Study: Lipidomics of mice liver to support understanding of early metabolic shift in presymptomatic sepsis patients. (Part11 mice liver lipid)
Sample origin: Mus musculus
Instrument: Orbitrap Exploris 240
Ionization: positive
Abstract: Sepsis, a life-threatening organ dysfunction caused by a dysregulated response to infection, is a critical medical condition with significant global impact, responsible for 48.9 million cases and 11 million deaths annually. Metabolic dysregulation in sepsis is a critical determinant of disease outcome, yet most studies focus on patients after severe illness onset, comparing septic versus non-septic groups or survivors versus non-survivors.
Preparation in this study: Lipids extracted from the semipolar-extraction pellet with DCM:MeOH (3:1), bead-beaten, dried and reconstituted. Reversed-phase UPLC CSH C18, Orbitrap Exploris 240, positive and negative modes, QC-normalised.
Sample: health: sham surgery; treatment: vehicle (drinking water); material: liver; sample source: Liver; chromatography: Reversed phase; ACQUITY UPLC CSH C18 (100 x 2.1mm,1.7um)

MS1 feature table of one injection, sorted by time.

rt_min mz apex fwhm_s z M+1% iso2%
8.99 1305.368 3.6e5 4 - - -
8.99 907.690 3.5e5 10 1 55 -
8.99 935.539 2.8e5 6 - - -
8.99 484.385 2.2e5 41 - - -
8.99 982.311 2.2e5 8 - - -
8.99 514.395 1.8e5 15 - - -
9.00 925.576 1.0e6 7 1 24 -
9.00 941.559 6.8e5 9 - - -
9.00 887.569 5.5e5 5 2 117 -
9.00 203.081 4.0e5 7 - - -
9.00 903.575 3.9e5 9 1 86 -
9.00 916.545 3.6e5 10 - - -
9.00 1262.387 3.0e5 6 2 159 -
9.00 1006.537 2.5e5 9 - - -
9.00 970.514 2.5e5 12 - - -
9.00 929.248 2.4e5 11 - - -
9.00 227.448 2.2e5 11 - - -
9.01 799.604 1.2e6 14 1 30 -
9.01 853.573 1.0e6 7 1 86 -
9.01 990.562 1.0e6 9 1 68 37
9.01 845.590 9.4e5 7 2 85 -
9.01 436.778 9.1e5 7 2 62 -
9.01 926.254 7.8e5 8 - - -
9.01 1019.560 5.0e5 7 - - -
9.01 1270.870 4.9e5 5 1 49 -
9.01 921.563 4.7e5 9 2 82 -
9.01 954.550 4.1e5 10 - - -
9.01 809.586 4.0e5 11 - - -
9.01 208.647 3.9e5 8 - - -
9.01 714.250 3.1e5 11 - - -
9.01 1054.527 3.1e5 11 - - -
9.01 1068.540 3.0e5 7 - - -
9.01 1274.383 2.5e5 3 - - -
9.01 227.451 2.3e5 8 - - -
9.02 857.083 1.5e6 8 1 16 -
9.02 919.558 1.0e6 10 - - -
9.02 891.210 5.9e5 7 1 84 -
9.02 208.654 5.7e5 10 - - -
9.02 1296.376 5.2e5 5 2 147 -
9.02 796.579 4.8e5 7 - - -
